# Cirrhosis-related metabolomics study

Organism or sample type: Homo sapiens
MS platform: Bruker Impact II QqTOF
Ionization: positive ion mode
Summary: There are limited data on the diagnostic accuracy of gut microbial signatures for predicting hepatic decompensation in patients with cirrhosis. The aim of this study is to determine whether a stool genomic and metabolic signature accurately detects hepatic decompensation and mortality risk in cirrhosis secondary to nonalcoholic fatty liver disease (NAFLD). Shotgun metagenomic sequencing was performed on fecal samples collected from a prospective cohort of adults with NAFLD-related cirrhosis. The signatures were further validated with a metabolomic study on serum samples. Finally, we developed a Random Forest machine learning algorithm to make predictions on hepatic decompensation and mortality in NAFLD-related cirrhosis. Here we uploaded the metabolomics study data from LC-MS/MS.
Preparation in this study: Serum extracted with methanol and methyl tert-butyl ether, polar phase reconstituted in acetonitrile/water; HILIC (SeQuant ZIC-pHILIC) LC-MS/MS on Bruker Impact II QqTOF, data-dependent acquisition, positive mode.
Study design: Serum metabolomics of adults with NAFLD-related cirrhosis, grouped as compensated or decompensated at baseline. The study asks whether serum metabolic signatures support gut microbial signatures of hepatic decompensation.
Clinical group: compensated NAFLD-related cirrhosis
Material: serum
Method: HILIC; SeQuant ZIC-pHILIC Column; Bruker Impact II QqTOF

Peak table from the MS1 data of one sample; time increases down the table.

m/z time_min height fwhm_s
850.341 3.60 7.6e2 24
156.102 3.65 1.7e3 12
86.096 3.65 1.2e3 71
321.181 3.65 1.2e3 15
719.304 3.65 1.1e3 101
894.369 3.65 1.1e3 33
693.284 3.65 1.0e3 24
905.384 3.65 8.1e2 24
843.590 3.70 1.2e3 21
838.983 3.70 9.1e2 27
807.064 3.70 8.4e2 45
715.906 3.75 1.7e3 86
131.118 3.75 1.7e3 124
742.122 3.75 1.4e3 107
122.096 3.75 1.2e3 151
826.984 3.75 9.6e2 27
251.149 3.75 9.2e2 33
871.508 3.75 8.7e2 21
891.618 3.75 7.8e2 30
794.956 3.81 1.8e3 66
736.321 3.81 1.7e3 127
214.143 3.81 1.3e3 15
690.473 3.81 1.2e3 36
739.917 3.81 1.1e3 121
695.489 3.81 1.1e3 56
731.111 3.81 1.0e3 92
769.339 3.81 1.0e3 18
746.017 3.81 9.1e2 24
692.152 3.81 8.5e2 21
441.238 3.81 8.4e2 24
786.150 3.85 1.9e3 72
774.147 3.85 1.8e3 56
783.148 3.85 1.7e3 107
785.952 3.85 1.7e3 104
788.952 3.85 1.6e3 110
736.916 3.85 1.6e3 124
845.494 3.85 1.5e3 42
125.071 3.85 1.5e3 145
111.055 3.85 1.4e3 15
806.761 3.85 1.4e3 74
731.312 3.85 1.3e3 50
993.499 3.85 9.9e2 33
735.850 3.85 9.7e2 21
417.240 3.90 2.3e3 104
739.516 3.90 2.2e3 124
789.351 3.90 1.8e3 72
774.141 3.90 1.5e3 42
826.779 3.90 1.4e3 78
701.890 3.90 1.3e3 36
817.972 3.90 1.2e3 98
771.136 3.90 1.2e3 42
869.494 3.90 1.1e3 33
923.639 3.90 1.1e3 81
670.464 3.90 9.9e2 18
419.256 3.95 2.0e3 128
798.350 3.95 1.3e3 15
716.673 3.95 1.2e3 27
682.479 3.95 1.2e3 33
821.495 3.95 1.1e3 30
847.510 3.95 9.9e2 24
701.293 3.95 9.5e2 30
690.149 3.95 9.0e2 30
386.239 3.95 8.8e2 50
909.626 3.95 8.3e2 33
825.570 3.95 8.2e2 30
416.315 4.00 2.2e3 27
780.147 4.00 2.0e3 66
771.342 4.00 1.7e3 110
824.372 4.00 1.7e3 81
762.735 4.00 1.7e3 92
763.329 4.00 1.5e3 54
728.506 4.00 1.5e3 60
734.112 4.00 1.3e3 107
453.282 4.00 1.3e3 107
776.947 4.00 1.1e3 45
828.574 4.00 9.9e2 30
874.204 4.00 8.8e2 30
281.160 4.05 2.2e3 21
617.331 4.05 1.8e3 12
757.526 4.05 1.8e3 69
745.321 4.05 1.8e3 75
733.914 4.05 1.5e3 110
809.963 4.05 1.5e3 78
756.733 4.05 1.5e3 122
812.571 4.05 1.5e3 24
730.910 4.05 1.3e3 119
824.773 4.05 1.3e3 30
701.488 4.05 1.2e3 30
736.017 4.05 1.1e3 33
861.996 4.05 1.1e3 57
767.536 4.05 1.1e3 39
748.021 4.05 1.0e3 27
771.739 4.10 2.2e3 72
742.320 4.10 2.2e3 83
791.957 4.10 1.8e3 62
777.145 4.10 1.8e3 83
757.329 4.10 1.7e3 86
815.372 4.10 1.7e3 86
754.325 4.10 1.7e3 60
818.769 4.10 1.6e3 54
